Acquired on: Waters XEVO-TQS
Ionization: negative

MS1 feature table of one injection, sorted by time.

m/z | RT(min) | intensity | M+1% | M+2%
298.330 | 12.12 | 2.0e6 | - | -
420.855 | 12.12 | 1.9e6 | - | -
94.552 | 12.17 | 3.0e6 | - | -
341.221 | 12.17 | 3.0e6 | - | -
180.151 | 12.17 | 2.4e6 | - | -
312.734 | 12.17 | 2.3e6 | - | -
160.944 | 12.17 | 2.1e6 | - | -
213.057 | 12.17 | 2.1e6 | - | -
226.950 | 12.17 | 1.6e6 | - | -
296.730 | 12.21 | 8.7e6 | - | -
327.394 | 12.21 | 2.7e6 | - | -
76.817 | 12.21 | 2.2e6 | - | -
341.349 | 12.21 | 2.1e6 | - | -
252.813 | 12.21 | 2.0e6 | - | -
281.430 | 12.21 | 1.8e6 | - | -
479.491 | 12.25 | 3.8e6 | - | -
146.795 | 12.25 | 3.4e6 | - | -
280.789 | 12.25 | 2.6e6 | - | -
297.690 | 12.25 | 1.6e6 | - | -
339.749 | 12.30 | 3.6e6 | - | -
284.694 | 12.30 | 3.1e6 | - | -
280.725 | 12.30 | 2.8e6 | - | -
266.961 | 12.30 | 2.2e6 | - | -
227.270 | 12.30 | 2.1e6 | - | -
240.970 | 12.30 | 1.7e6 | - | -
280.853 | 12.34 | 2.9e6 | - | -
212.865 | 12.34 | 2.9e6 | - | -
118.753 | 12.34 | 2.2e6 | - | -
269.074 | 12.38 | 3.1e6 | - | -
268.818 | 12.38 | 3.0e6 | - | -
298.266 | 12.38 | 2.0e6 | - | -
61.451 | 12.43 | 3.1e6 | - | -
214.594 | 12.43 | 2.7e6 | - | -
119.009 | 12.43 | 2.7e6 | - | -
172.916 | 12.43 | 2.6e6 | - | -
226.822 | 12.43 | 2.5e6 | - | -
179.959 | 12.43 | 2.5e6 | - | -
313.310 | 12.43 | 2.4e6 | - | -
172.532 | 12.43 | 1.9e6 | - | -
340.517 | 12.47 | 2.4e6 | - | -
214.402 | 12.47 | 1.8e6 | - | -
156.783 | 12.52 | 2.1e6 | - | -
327.202 | 12.56 | 3.3e6 | - | -
327.138 | 12.56 | 3.2e6 | - | -
268.690 | 12.56 | 3.2e6 | - | -
147.051 | 12.56 | 3.1e6 | - | -
479.619 | 12.56 | 2.1e6 | - | -
227.014 | 12.56 | 2.0e6 | - | -
353.256 | 12.56 | 1.8e6 | - | -
312.606 | 12.60 | 3.5e6 | - | -
223.557 | 12.60 | 3.0e6 | - | -
223.941 | 12.60 | 2.7e6 | - | -
180.087 | 12.60 | 2.6e6 | - | -
266.705 | 12.60 | 2.5e6 | - | -
240.970 | 12.60 | 2.5e6 | - | -
341.285 | 12.60 | 2.3e6 | - | -
172.980 | 12.60 | 2.0e6 | - | -
204.030 | 12.60 | 2.0e6 | - | -
268.946 | 12.65 | 3.0e6 | - | -
257.103 | 12.65 | 2.3e6 | - | -
336.804 | 12.65 | 2.3e6 | - | -
146.603 | 12.65 | 2.3e6 | - | -
253.261 | 12.65 | 2.1e6 | - | -
336.932 | 12.65 | 2.1e6 | - | -
326.754 | 12.69 | 2.5e6 | - | -
340.453 | 12.69 | 2.5e6 | - | -
313.054 | 12.69 | 2.5e6 | - | -
157.103 | 12.69 | 2.3e6 | - | -
313.438 | 12.69 | 1.9e6 | - | -
297.626 | 12.69 | 1.6e6 | - | -
451.582 | 12.74 | 4.2e6 | - | -
241.162 | 12.74 | 2.4e6 | - | -
269.010 | 12.74 | 2.2e6 | - | -
268.882 | 12.74 | 2.2e6 | - | -
156.847 | 12.78 | 2.8e6 | - | -
269.330 | 12.78 | 2.7e6 | - | -
281.109 | 12.78 | 2.7e6 | - | -
146.539 | 12.78 | 2.5e6 | - | -
119.137 | 12.78 | 2.4e6 | - | -
297.946 | 12.78 | 2.4e6 | - | -
141.353 | 12.78 | 2.4e6 | - | -
312.990 | 12.78 | 2.1e6 | - | -
313.310 | 12.78 | 1.5e6 | - | -
341.029 | 12.82 | 2.9e6 | - | -
226.886 | 12.82 | 2.6e6 | - | -
179.831 | 12.82 | 2.5e6 | - | -
284.822 | 12.82 | 2.3e6 | - | -
421.176 | 12.82 | 2.3e6 | - | -
241.034 | 12.82 | 1.4e6 | - | -
180.215 | 12.87 | 3.4e6 | - | -
312.542 | 12.87 | 3.0e6 | - | -
266.961 | 12.87 | 2.1e6 | - | -
252.941 | 12.87 | 2.0e6 | - | -
280.917 | 12.91 | 2.5e6 | - | -
160.816 | 12.91 | 2.3e6 | - | -
337.252 | 12.91 | 2.0e6 | - | -
266.833 | 12.96 | 3.1e6 | - | -
337.124 | 12.96 | 3.0e6 | - | -
179.511 | 12.96 | 2.9e6 | - | -
126.244 | 12.96 | 2.8e6 | - | -
312.926 | 12.96 | 2.4e6 | - | -
240.842 | 12.96 | 1.9e6 | - | -
213.121 | 12.96 | 1.9e6 | - | -
326.818 | 13.00 | 2.4e6 | - | -
94.744 | 13.00 | 2.0e6 | - | -
341.157 | 13.04 | 2.7e6 | - | -
178.422 | 13.04 | 2.6e6 | - | -
253.069 | 13.04 | 2.2e6 | - | -
281.301 | 13.04 | 2.0e6 | - | -
214.402 | 13.09 | 2.8e6 | - | -
312.670 | 13.09 | 2.7e6 | - | -
281.237 | 13.09 | 2.3e6 | - | -
312.798 | 13.09 | 2.2e6 | - | -
477.635 | 13.13 | 3.8e6 | - | -
298.778 | 13.13 | 2.1e6 | - | -
179.703 | 13.13 | 2.1e6 | - | -
134.823 | 13.13 | 2.1e6 | - | -
313.118 | 13.18 | 2.4e6 | - | -
285.015 | 13.18 | 2.2e6 | - | -
269.074 | 13.22 | 2.9e6 | - | -
365.099 | 13.22 | 1.9e6 | - | -
240.714 | 13.22 | 1.4e6 | - | -
324.449 | 13.26 | 3.8e6 | - | -
298.842 | 13.26 | 2.3e6 | - | -
179.959 | 13.26 | 2.2e6 | - | -
253.005 | 13.26 | 1.8e6 | - | -
146.859 | 13.31 | 3.9e6 | - | -
146.667 | 13.31 | 3.7e6 | - | -
252.877 | 13.31 | 2.2e6 | - | -
217.475 | 13.35 | 1.9e6 | - | -
221.444 | 13.35 | 1.8e6 | - | -
284.694 | 13.39 | 2.7e6 | - | -
268.818 | 13.39 | 2.5e6 | - | -
128.037 | 13.39 | 2.1e6 | - | -
479.555 | 13.44 | 2.4e6 | - | -
422.264 | 13.44 | 2.3e6 | - | -
340.965 | 13.44 | 2.2e6 | - | -
338.468 | 13.48 | 3.1e6 | - | -
451.582 | 13.48 | 2.8e6 | - | -
326.690 | 13.48 | 2.2e6 | - | -
268.882 | 13.48 | 2.2e6 | - | -
180.215 | 13.53 | 2.6e6 | - | -
225.861 | 13.53 | 2.0e6 | - | -
156.783 | 13.53 | 1.9e6 | - | -
134.759 | 13.57 | 2.6e6 | - | -
204.159 | 13.57 | 2.5e6 | - | -
223.365 | 13.57 | 2.5e6 | - | -
217.859 | 13.57 | 2.5e6 | - | -
158.896 | 13.57 | 2.4e6 | - | -
340.453 | 13.57 | 2.0e6 | - | -
175.157 | 13.57 | 1.9e6 | - | -
339.621 | 13.61 | 4.9e6 | - | -
298.778 | 13.61 | 3.4e6 | - | -
299.034 | 13.70 | 2.4e6 | - | -
451.646 | 13.70 | 2.3e6 | - | -
157.103 | 13.75 | 2.4e6 | - | -
269.010 | 13.79 | 2.6e6 | - | -
340.325 | 13.79 | 2.5e6 | - | -
268.946 | 13.79 | 2.1e6 | - | -
312.542 | 13.83 | 4.1e6 | - | -
216.322 | 13.83 | 3.0e6 | - | -
338.468 | 13.83 | 2.8e6 | - | -
158.832 | 13.83 | 2.5e6 | - | -
179.831 | 13.83 | 2.3e6 | - | -
337.188 | 13.83 | 1.9e6 | - | -
253.261 | 13.83 | 1.9e6 | - | -
226.053 | 13.88 | 2.1e6 | - | -
225.477 | 13.88 | 1.8e6 | - | -
312.734 | 13.92 | 2.7e6 | - | -
200.637 | 13.92 | 2.6e6 | - | -
217.987 | 13.92 | 2.4e6 | - | -
253.133 | 13.92 | 2.1e6 | - | -
174.901 | 13.92 | 2.1e6 | - | -
175.029 | 13.92 | 2.0e6 | - | -
252.877 | 13.97 | 2.9e6 | - | -
151.405 | 13.97 | 2.9e6 | - | -
298.394 | 13.97 | 2.5e6 | - | -
179.767 | 13.97 | 2.5e6 | - | -
224.069 | 14.01 | 2.8e6 | - | -
312.862 | 14.01 | 2.6e6 | - | -
169.843 | 14.01 | 2.5e6 | - | -
222.020 | 14.01 | 2.4e6 | - | -
134.823 | 14.05 | 2.7e6 | - | -
241.034 | 14.05 | 2.5e6 | - | -
312.606 | 14.10 | 2.5e6 | - | -
156.847 | 14.10 | 2.3e6 | - | -
269.138 | 14.14 | 2.8e6 | - | -
217.795 | 14.14 | 1.9e6 | - | -
180.343 | 14.14 | 1.7e6 | - | -
299.098 | 14.19 | 3.3e6 | - | -
132.966 | 14.19 | 2.0e6 | - | -
298.778 | 14.23 | 3.0e6 | - | -
281.045 | 14.23 | 2.6e6 | - | -
174.837 | 14.23 | 2.2e6 | - | -
179.703 | 14.23 | 2.2e6 | - | -
284.694 | 14.23 | 2.1e6 | - | -
451.646 | 14.23 | 2.1e6 | - | -
61.451 | 14.23 | 2.0e6 | - | -
134.887 | 14.23 | 2.0e6 | - | -
266.833 | 14.23 | 1.9e6 | - | -
